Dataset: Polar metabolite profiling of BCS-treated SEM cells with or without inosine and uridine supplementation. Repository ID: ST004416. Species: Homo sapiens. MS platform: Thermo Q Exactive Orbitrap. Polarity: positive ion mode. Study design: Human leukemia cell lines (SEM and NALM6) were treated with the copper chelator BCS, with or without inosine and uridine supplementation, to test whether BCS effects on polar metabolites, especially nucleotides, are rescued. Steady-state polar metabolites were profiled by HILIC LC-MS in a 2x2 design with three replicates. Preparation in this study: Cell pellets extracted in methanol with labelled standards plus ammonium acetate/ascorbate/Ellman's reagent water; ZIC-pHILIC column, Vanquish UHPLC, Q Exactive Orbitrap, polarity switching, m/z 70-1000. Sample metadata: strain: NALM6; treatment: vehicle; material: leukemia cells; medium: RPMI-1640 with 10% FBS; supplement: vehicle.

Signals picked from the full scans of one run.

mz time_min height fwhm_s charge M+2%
92.059 7.63 2.3e5 17 - -
150.027 7.63 2.3e5 11 - -
746.568 7.63 1.9e5 21 - -
552.059 7.65 7.1e5 14 - -
395.046 7.65 6.7e5 14 - -
495.062 7.65 6.2e5 14 - -
389.056 7.65 5.6e5 16 - -
415.084 7.65 5.3e5 13 - -
115.039 7.65 4.9e5 18 - -
304.113 7.65 4.4e5 16 - -
131.082 7.65 3.6e5 16 - -
397.044 7.65 3.4e5 9 - -
454.119 7.65 3.2e5 9 - -
87.063 7.65 3.1e5 16 - -
185.056 7.65 2.9e5 20 - -
426.124 7.65 2.9e5 13 - -
433.095 7.65 2.8e5 15 - -
204.044 7.65 2.7e5 28 - -
452.044 7.65 2.6e5 7 - -
79.228 7.65 2.4e5 15 - -
90.077 7.65 2.3e5 16 - -
214.071 7.65 2.3e5 30 - -
264.072 7.65 1.9e5 11 - -
83.060 7.67 8.4e5 329 - -
258.225 7.67 5.3e5 20 - -
146.165 7.67 5.1e5 30 - -
289.055 7.67 4.9e5 21 - -
607.060 7.67 4.3e5 16 - -
178.123 7.67 4.2e5 23 - -
199.060 7.67 4.1e5 14 - -
288.055 7.67 4.1e5 9 - -
234.077 7.67 3.2e5 20 - -
123.100 7.67 2.8e5 9 - -
415.028 7.67 2.8e5 9 - -
722.507 7.67 2.8e5 25 - -
656.068 7.67 2.8e5 14 - -
405.099 7.67 2.7e5 9 - -
97.028 7.67 2.6e5 17 - -
91.052 7.67 2.5e5 15 - -
810.598 7.67 2.2e5 34 - -
90.032 7.67 2.2e5 13 - -
363.032 7.67 2.2e5 9 - -
196.064 7.67 2.2e5 13 - -
327.008 7.67 2.1e5 47 - -
431.079 7.67 1.8e5 14 - -
147.091 7.67 1.8e5 29 - -
112.087 7.67 1.8e5 23 - -
398.129 7.67 1.7e5 5 - -
323.094 7.68 5.9e5 16 - -
352.123 7.68 4.2e5 13 - -
268.102 7.68 3.8e5 16 - -
550.063 7.68 3.8e5 11 - -
111.008 7.68 3.5e5 20 - -
173.044 7.68 3.1e5 17 - -
368.118 7.68 2.7e5 14 - -
744.588 7.68 2.6e5 34 - -
772.618 7.68 2.1e5 8 - -
103.058 7.68 2.1e5 17 - -
208.082 7.68 2.0e5 8 - -
814.630 7.68 1.6e5 8 - -
256.104 7.70 7.7e5 17 - -
270.148 7.70 4.4e5 28 - -
299.108 7.70 4.3e5 11 - -
482.095 7.70 3.8e5 14 - -
164.092 7.70 3.0e5 20 - -
373.054 7.70 2.4e5 16 - -
90.033 7.70 2.4e5 14 - -
221.003 7.70 2.2e5 9 - -
380.118 7.70 2.0e5 10 - -
73.789 7.70 1.9e5 8 - -
233.065 7.70 1.9e5 23 - -
329.145 7.70 1.8e5 10 - -
297.092 7.72 6.8e5 15 - -
280.102 7.72 6.0e5 40 - -
409.077 7.72 3.7e5 25 - -
321.079 7.72 3.6e5 8 - -
188.176 7.72 3.0e5 20 - -
790.622 7.72 2.8e5 10 - -
718.573 7.72 2.7e5 20 - -
230.079 7.72 2.4e5 20 - -
532.384 7.72 2.4e5 25 - -
188.092 7.72 2.0e5 16 - -
233.113 7.72 2.0e5 18 - -
444.331 7.72 1.8e5 22 - -
71.939 7.72 1.2e5 16 - -
460.203 7.74 2.6e5 30 - -
114.091 7.74 2.0e5 32 - -
150.112 7.74 1.6e5 17 - -
158.154 7.76 4.7e5 29 - -
178.071 7.76 1.5e5 8 - -
248.035 7.78 4.1e5 21 - -
102.128 7.78 4.0e5 23 - -
72.081 7.78 3.8e5 20 - -
411.077 7.78 2.2e5 13 - -
189.087 7.78 2.0e5 14 - -
160.133 7.78 1.5e5 9 - -
228.111 7.80 4.3e5 13 - -
374.130 7.80 3.9e5 15 - -
526.140 7.80 2.6e5 8 - -
377.166 7.80 2.1e5 40 - -
128.143 7.80 1.6e5 12 - -
339.107 7.80 1.4e5 8 - -
234.061 7.82 3.5e5 17 - -
329.004 7.82 1.7e5 47 - -
377.202 7.82 1.5e5 10 - -
152.034 7.82 1.5e5 10 - -
459.074 7.84 2.9e5 30 - -
129.102 7.84 2.1e5 25 - -
445.383 7.84 1.8e5 14 - -
475.048 7.84 1.6e5 10 - -
323.108 7.84 1.3e5 7 - -
435.219 7.84 1.0e5 10 - -
227.103 7.84 9.5e4 7 - -
123.989 7.86 2.0e5 13 - -
304.161 7.86 2.0e5 21 - -
152.047 7.86 1.8e5 22 - -
193.159 7.86 1.4e5 16 - -
237.169 7.86 1.2e5 10 - -
686.096 7.88 5.7e5 18 1 -
141.999 7.88 4.7e5 18 - -
463.088 7.88 3.5e5 15 - -
172.133 7.88 2.2e5 23 - -
412.389 7.88 1.8e5 13 - -
283.175 7.88 1.5e5 14 - -
395.995 7.88 1.3e5 16 - -
163.112 7.88 1.1e5 12 - -
149.060 7.88 1.0e5 9 - -
154.100 7.90 5.1e5 21 - -
542.068 7.90 4.7e5 14 - -
173.201 7.90 3.1e5 58 - -
132.102 7.90 2.8e5 41 - -
428.036 7.90 2.2e5 13 - -
281.140 7.90 1.7e5 15 - -
151.097 7.90 1.7e5 33 - -
73.901 7.90 1.3e5 12 - -
202.180 7.90 1.3e5 16 - -
582.989 7.90 1.3e5 17 - -
290.268 7.90 1.2e5 14 - -
188.128 7.90 1.0e5 10 - -
350.108 7.90 9.8e4 5 - -
444.379 7.91 5.4e5 17 - -
73.790 7.91 5.1e5 16 - -
410.373 7.91 1.6e5 15 - -
426.368 7.91 1.1e5 9 - -
169.058 7.93 3.0e5 9 - -
131.086 7.93 2.0e5 48 - -
394.352 7.93 1.8e5 18 - -
71.939 7.93 1.3e5 22 - -
155.107 7.93 1.1e5 9 - -
350.326 7.93 9.8e4 16 - -
186.124 7.93 9.5e4 7 - -
130.044 7.95 6.9e5 12 - -
278.086 7.95 6.1e5 47 - -
457.303 7.95 3.6e5 20 - -
130.042 7.95 3.5e5 14 - -
83.085 7.95 1.5e5 16 - -
263.002 7.95 1.5e5 8 - -
225.039 7.95 1.4e5 8 - -
295.211 7.95 1.2e5 16 - -
138.091 7.95 9.7e4 13 - -
811.111 7.95 9.1e4 5 - -
298.039 7.97 2.9e5 9 - -
251.185 7.97 2.2e5 44 - -
169.986 7.97 2.1e5 8 - -
256.175 7.97 1.7e5 25 - -
103.058 7.97 9.2e4 11 - -
147.081 7.99 7.8e5 17 - -
130.011 7.99 7.5e5 9 - -
147.068 7.99 3.5e5 17 - -
190.050 7.99 1.6e5 38 - -
170.092 7.99 1.4e5 22 - -
708.488 7.99 1.2e5 23 - -
480.115 7.99 9.0e4 12 - -
507.126 8.01 2.5e5 9 - -
235.041 8.01 2.3e5 11 - -
789.129 8.01 1.8e5 14 - -
427.099 8.01 1.8e5 29 - -
848.132 8.01 1.5e5 15 - -
84.508 8.01 1.3e5 6 - -
365.071 8.03 5.3e5 11 - -
125.984 8.03 4.4e5 11 - -
273.018 8.03 4.2e5 26 - -
85.052 8.03 2.2e5 15 - -
419.110 8.03 2.2e5 25 - -
190.119 8.03 2.1e5 16 - -
143.056 8.03 1.9e5 5 - -
111.026 8.03 1.7e5 7 - -
482.405 8.03 1.7e5 36 - -
200.164 8.03 1.2e5 17 - -
470.077 8.05 6.2e5 8 - -
126.017 8.05 5.2e5 9 - -
294.044 8.05 4.9e5 7 - -
126.015 8.05 2.8e5 9 - -
200.068 8.05 2.7e5 11 - -
242.063 8.05 1.8e5 10 - -
460.076 8.05 1.8e5 5 - -
413.021 8.05 1.6e5 21 - -
184.060 8.05 1.4e5 16 - -
193.037 8.05 1.2e5 9 - -
260.076 8.05 1.2e5 17 - -
220.081 8.07 7.1e5 15 - -
751.093 8.07 6.3e5 11 - -
143.048 8.07 5.9e5 7 - -
387.035 8.07 4.7e5 15 2 -
500.055 8.07 2.4e5 23 - -
264.071 8.07 2.3e5 14 - -
380.118 8.07 1.6e5 20 - -
357.081 8.07 1.5e5 13 - -
562.104 8.07 1.3e5 20 - -
521.994 8.07 1.3e5 10 - -
147.087 8.07 1.2e5 14 - -
420.084 8.07 1.2e5 15 - -
335.081 8.09 7.7e5 22 - -
130.056 8.09 5.0e5 20 - -
147.084 8.09 3.5e5 17 - -
338.085 8.09 2.6e5 22 - -
469.080 8.09 2.2e5 7 - -
648.061 8.09 2.0e5 16 - -
130.065 8.09 1.8e5 16 - -
178.071 8.09 1.6e5 26 - -
182.081 8.09 1.6e5 15 - -
130.034 8.09 1.5e5 15 - -
395.081 8.09 1.5e5 20 - -
387.052 8.09 1.5e5 9 - -
427.068 8.09 1.3e5 10 - -
878.104 8.09 1.3e5 9 - -
284.097 8.09 1.2e5 20 - -
396.199 8.09 1.1e5 21 - -
127.021 8.11 8.5e5 16 - -
398.032 8.11 7.9e5 18 - -
388.034 8.11 2.1e5 18 - -
376.067 8.11 1.5e5 21 - -
164.055 8.11 1.5e5 7 - -
523.048 8.13 8.5e5 23 - -
127.019 8.13 4.3e5 17 - -
126.028 8.13 3.5e5 10 - -
552.083 8.13 3.5e5 10 - -
126.061 8.13 3.3e5 16 - -
876.106 8.13 3.2e5 11 - -
259.092 8.13 2.6e5 7 - -
861.113 8.13 1.9e5 18 - -
449.050 8.13 1.8e5 22 - -
753.089 8.13 1.8e5 10 - -
574.562 8.13 1.7e5 8 - -
518.092 8.13 1.7e5 13 - -
378.046 8.13 1.6e5 9 - -
824.093 8.13 1.6e5 10 - -
92.059 8.13 1.4e5 6 - -
301.114 8.14 7.3e5 11 - -
666.132 8.14 6.9e5 13 - -
125.985 8.14 4.7e5 9 - -
276.071 8.14 4.0e5 22 - -
351.055 8.14 3.3e5 23 - -
154.050 8.14 2.6e5 28 - -
248.076 8.14 2.5e5 20 - -
322.076 8.14 2.5e5 25 - -
473.119 8.14 2.2e5 10 - -
235.634 8.14 2.0e5 15 - -
736.099 8.14 2.0e5 18 - -
451.107 8.14 1.7e5 17 - -
170.096 8.14 1.7e5 15 - -
337.073 8.14 1.7e5 24 - -
147.091 8.14 1.5e5 15 - -
96.016 8.14 1.5e5 14 - -
124.039 8.14 1.4e5 38 - -
400.144 8.14 1.2e5 17 - -
176.055 8.14 1.2e5 17 - -
812.614 8.14 1.2e5 7 - -
126.013 8.14 1.1e5 8 - -
585.555 8.14 1.1e5 13 - -
312.114 8.14 1.0e5 14 - -
215.055 8.14 9.9e4 10 - -
365.105 8.16 5.3e5 23 - -
111.008 8.16 4.7e5 21 - -
266.087 8.16 3.8e5 21 - -
540.045 8.16 3.3e5 15 - -
362.186 8.16 2.6e5 25 - -
375.052 8.16 2.3e5 22 - -
525.044 8.16 2.1e5 15 - -
214.995 8.16 2.0e5 17 - -
277.102 8.16 1.9e5 13 - -
292.102 8.16 1.8e5 18 - -
180.087 8.16 1.6e5 17 - -
90.032 8.16 1.3e5 9 - -
146.980 8.18 7.0e5 24 - -
156.029 8.18 5.8e5 23 - -
323.060 8.18 2.8e5 23 - -
274.092 8.18 2.6e5 21 - -
217.082 8.18 2.4e5 10 - -
215.066 8.18 2.3e5 18 - -
347.097 8.18 1.8e5 23 - -
310.039 8.18 1.8e5 22 - -
395.026 8.18 1.6e5 16 - -
539.038 8.18 1.4e5 13 - -
113.023 8.20 6.3e5 20 - -
360.149 8.20 3.2e5 21 - -
304.113 8.20 2.1e5 13 - -
411.076 8.20 2.0e5 13 - -
193.159 8.20 1.1e5 9 - -
200.055 8.20 1.0e5 11 - -
159.029 8.22 6.3e5 18 - -
450.104 8.22 5.4e5 21 - -
253.091 8.22 3.7e5 18 - -
97.028 8.22 3.4e5 24 - -
255.058 8.22 2.8e5 15 - -
323.144 8.22 1.9e5 18 - -
399.033 8.22 1.8e5 20 - -
115.039 8.22 1.8e5 21 - -
449.107 8.22 1.7e5 21 - -
233.065 8.22 1.7e5 21 - -
362.020 8.22 1.5e5 16 - -
170.045 8.22 1.3e5 10 - -
772.618 8.22 1.3e5 8 - -
321.092 8.22 9.1e4 9 - -
255.016 8.24 8.0e5 20 - -
133.054 8.24 2.5e5 6 - -
667.133 8.24 2.3e5 11 - -
195.069 8.24 2.1e5 18 - -
177.102 8.24 1.2e5 11 - -
158.045 8.24 1.0e5 8 - -
166.071 8.26 6.1e5 23 - -
134.045 8.26 5.0e5 14 - -
87.044 8.26 4.4e5 18 - -
190.071 8.26 3.7e5 13 - -
200.025 8.26 2.7e5 20 - -
177.031 8.26 1.7e5 6 - -
389.011 8.26 1.5e5 18 - -
218.995 8.26 1.2e5 10 - -
191.066 8.28 6.7e5 25 - -
293.084 8.28 4.6e5 17 - -
193.054 8.28 3.5e5 22 - -
398.017 8.28 2.6e5 18 - -
430.064 8.28 2.1e5 16 - -
393.081 8.28 2.1e5 24 - -
72.044 8.28 2.0e5 28 - -
320.060 8.28 1.6e5 22 - -
413.037 8.28 1.4e5 20 - -
456.060 8.28 1.1e5 8 - -
245.076 8.30 3.8e5 7 - -
567.058 8.30 3.7e5 8 - -
179.043 8.30 3.2e5 20 - -
218.066 8.30 3.0e5 21 - -
611.085 8.30 2.5e5 24 - -
433.094 8.30 2.5e5 24 - -
240.048 8.30 1.9e5 15 - -
249.060 8.30 1.6e5 13 - -
133.073 8.30 1.5e5 6 - -
305.086 8.30 1.4e5 13 - -
449.090 8.30 1.2e5 10 - -
742.091 8.30 1.1e5 8 - -
192.046 8.30 1.0e5 9 - -
300.201 8.30 9.9e4 8 - -
202.071 8.30 9.9e4 5 - -
179.027 8.30 8.9e4 6 - -
373.037 8.32 6.9e5 16 - -
435.019 8.32 4.0e5 17 - -
285.069 8.32 2.9e5 9 - -
276.118 8.32 2.5e5 9 - -
415.084 8.32 2.3e5 16 - -
461.016 8.32 2.1e5 13 - -
98.984 8.32 2.1e5 7 - -
138.055 8.32 1.9e5 18 - -
343.106 8.32 1.9e5 9 - -
391.085 8.32 1.4e5 9 - -
182.045 8.32 1.3e5 15 - -
486.071 8.34 7.3e5 24 1 -
134.058 8.34 5.5e5 14 - -
551.073 8.34 5.3e5 22 - -
157.061 8.34 3.4e5 10 - -
294.081 8.34 3.2e5 13 - -
743.088 8.34 2.5e5 13 - -
305.049 8.34 2.5e5 18 - -
345.042 8.34 2.4e5 17 - -
633.067 8.34 2.3e5 13 - -
485.074 8.34 2.1e5 16 - -
329.047 8.34 1.7e5 11 - -
70.029 8.34 1.6e5 10 - -
418.960 8.34 1.5e5 15 - -
426.104 8.34 1.3e5 13 - -
286.113 8.34 1.2e5 21 - -
145.097 8.36 2.3e5 15 - -
181.991 8.36 1.7e5 14 - -
395.995 8.36 1.6e5 8 - -
74.024 8.37 7.9e5 16 - -
342.102 8.37 6.9e5 30 - -
492.114 8.37 3.1e5 10 - -
324.092 8.37 2.7e5 22 - -
178.123 8.37 2.6e5 9 - -
445.978 8.37 2.1e5 84 - -
227.102 8.37 1.9e5 13 - -
71.072 8.37 1.4e5 9 - -
252.107 8.39 5.4e5 9 - -
416.066 8.39 5.2e5 17 - -
508.054 8.39 1.5e5 21 - -
86.096 8.41 5.5e5 7 - -
384.114 8.41 5.2e5 9 - -
268.102 8.41 3.6e5 30 - -
420.072 8.41 2.9e5 15 - -
227.114 8.41 2.8e5 13 - -
213.122 8.41 2.7e5 18 - -
